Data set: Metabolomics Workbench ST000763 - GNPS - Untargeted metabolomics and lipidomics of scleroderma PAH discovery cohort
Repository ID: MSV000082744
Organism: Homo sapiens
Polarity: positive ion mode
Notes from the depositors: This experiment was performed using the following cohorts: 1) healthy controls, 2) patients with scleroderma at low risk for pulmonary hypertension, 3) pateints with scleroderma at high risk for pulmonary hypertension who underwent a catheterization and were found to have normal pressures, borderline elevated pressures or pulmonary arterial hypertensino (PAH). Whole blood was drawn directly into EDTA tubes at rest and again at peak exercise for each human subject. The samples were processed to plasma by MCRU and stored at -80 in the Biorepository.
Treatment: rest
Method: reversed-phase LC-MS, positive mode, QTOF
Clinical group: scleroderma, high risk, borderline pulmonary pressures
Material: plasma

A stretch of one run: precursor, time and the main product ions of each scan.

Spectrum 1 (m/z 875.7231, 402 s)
strong (>30%): 760.5833
medium (5-30%): 184.0726

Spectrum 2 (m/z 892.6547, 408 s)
strong (>30%): 652.5360 793.5571 834.5999
medium (5-30%): 184.0716 526.3292 608.3251 651.5174 810.5837 832.5641
weak (<5%): 651.5438

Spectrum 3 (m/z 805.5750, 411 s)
strong (>30%): 805.5699
medium (5-30%): 184.0742 502.3274 506.3577 663.4349
weak (<5%): 185.0764 443.2564 504.3108 504.3419 506.2899 521.2979 603.5346 651.5362 664.2825 665.4528 718.5698 746.4951 765.4682 786.5936 787.5710 787.6539 802.9830

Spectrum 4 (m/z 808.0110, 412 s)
strong (>30%): 184.0726 786.5968 787.6006 788.6059
medium (5-30%): 185.0755 625.5156 749.5101

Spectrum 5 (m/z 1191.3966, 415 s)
strong (>30%): 786.5983 787.5980 808.5805 809.5817 810.6005
medium (5-30%): 184.0738 774.5991 788.6024 836.6038
weak (<5%): 625.5216 749.5189 750.5132

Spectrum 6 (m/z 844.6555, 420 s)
strong (>30%): 786.5977
medium (5-30%): 184.0729

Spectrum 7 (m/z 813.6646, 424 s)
strong (>30%): 184.0728 185.0756
medium (5-30%): 124.9999 811.0215

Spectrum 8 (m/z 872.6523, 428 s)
strong (>30%): 814.6218 872.6505
medium (5-30%): 184.0732
weak (<5%): 785.6472 813.6141

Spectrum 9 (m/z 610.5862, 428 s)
strong (>30%): 575.4931 610.5875
medium (5-30%): 59.0638 311.2570 312.2599 338.2756 339.2839 593.5115
weak (<5%): 264.2734 337.2719 340.2958 369.3483 534.5225

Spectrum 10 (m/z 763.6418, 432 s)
strong (>30%): 184.0728 185.0757
medium (5-30%): 125.0000 761.1599

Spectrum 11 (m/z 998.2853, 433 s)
strong (>30%): 998.2860
medium (5-30%): 341.0178 355.0701 371.1021 429.0887 445.1195 503.1044
weak (<5%): 223.0642 267.0020 281.0512 297.0815 415.0485 725.1801 741.2062 963.2074 963.2402 963.2573 963.2712 963.2863

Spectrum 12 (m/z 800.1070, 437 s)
strong (>30%): 184.0735 788.6175 789.6163
medium (5-30%): 185.0773 627.5375 628.5320 751.5172 752.5283 781.6478 800.1018
weak (<5%): 605.5395

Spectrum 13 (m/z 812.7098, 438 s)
strong (>30%): 184.0730 185.0759
medium (5-30%): 125.0004 794.6593 810.0701

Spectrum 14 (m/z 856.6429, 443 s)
strong (>30%): 856.6395
medium (5-30%): 184.0727 798.6321
weak (<5%): 739.6246 757.6406 796.6345 797.5168

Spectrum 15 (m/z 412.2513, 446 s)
strong (>30%): 100.1140 412.2484
medium (5-30%): 55.0564 83.0847
weak (<5%): 162.9454

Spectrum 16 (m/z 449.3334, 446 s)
strong (>30%): 59.0633 419.3109 449.3337
medium (5-30%): 162.9456 350.3415 410.3106 419.8069
weak (<5%): 222.0197

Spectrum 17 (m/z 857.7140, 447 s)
strong (>30%): 799.6584
medium (5-30%): 184.0730 857.7073

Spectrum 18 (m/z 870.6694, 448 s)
strong (>30%): 812.6141
medium (5-30%): 184.0732 811.5568
weak (<5%): 687.5645

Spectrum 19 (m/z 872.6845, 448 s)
strong (>30%): 814.6291
medium (5-30%): 184.0726

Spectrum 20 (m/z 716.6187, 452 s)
strong (>30%): 716.6112
medium (5-30%): 100.1124 609.2692 615.5039
weak (<5%): 83.0882 184.0737 325.2885 337.2855 339.2899 356.9822 369.0113 369.3516 378.2817 385.0092 392.2959 397.0098 419.7974 419.8173 575.5320 601.4984 609.2350 617.1705 699.6154

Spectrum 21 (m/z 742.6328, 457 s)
strong (>30%): 742.6275
medium (5-30%): 100.1118 184.0722 627.5421 707.5098
weak (<5%): 83.0884 164.0064 480.3360 579.5269 699.4877 707.5289

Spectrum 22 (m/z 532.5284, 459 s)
strong (>30%): 151.0952 515.4141 532.5287
medium (5-30%): 143.0156 329.2153 515.3561
weak (<5%): 89.0604 115.0186 133.0861 319.2826 333.3095 515.3036

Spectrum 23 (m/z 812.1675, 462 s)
strong (>30%): 184.0728 787.6660 788.6700 809.6497 810.6520 812.1613
medium (5-30%): 626.5823 627.5926 628.5965 652.5963 653.5999 750.5802 751.5651 752.5933 776.5976 777.5887
weak (<5%): 185.0727

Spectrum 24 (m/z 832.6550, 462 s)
strong (>30%): 774.6364 832.6570
medium (5-30%): 184.0729
weak (<5%): 517.8494 612.6086 630.6097 649.5091 652.6112 670.6409 691.6006 803.1257

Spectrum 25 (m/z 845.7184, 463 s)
strong (>30%): 787.6686
medium (5-30%): 184.0732 845.7177

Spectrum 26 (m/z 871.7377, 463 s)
strong (>30%): 813.6838
medium (5-30%): 184.0731 871.7363

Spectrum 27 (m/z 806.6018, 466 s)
strong (>30%): 806.5991
medium (5-30%): 361.2723 446.3385 665.5852
weak (<5%): 184.0727 387.2892 389.3062 392.2923 415.3186 420.3233 484.2805 604.6040 748.6172 777.1104 788.5952

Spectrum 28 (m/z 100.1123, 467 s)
strong (>30%): 55.0578 83.0880 100.1146
weak (<5%): 53.0421

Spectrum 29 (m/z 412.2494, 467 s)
strong (>30%): 100.1124 412.2505
medium (5-30%): 83.0873

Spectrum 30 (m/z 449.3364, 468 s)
strong (>30%): 59.0639 449.3394
medium (5-30%): 84.0807 350.3398 362.2370 419.3329
weak (<5%): 366.2330 419.3118
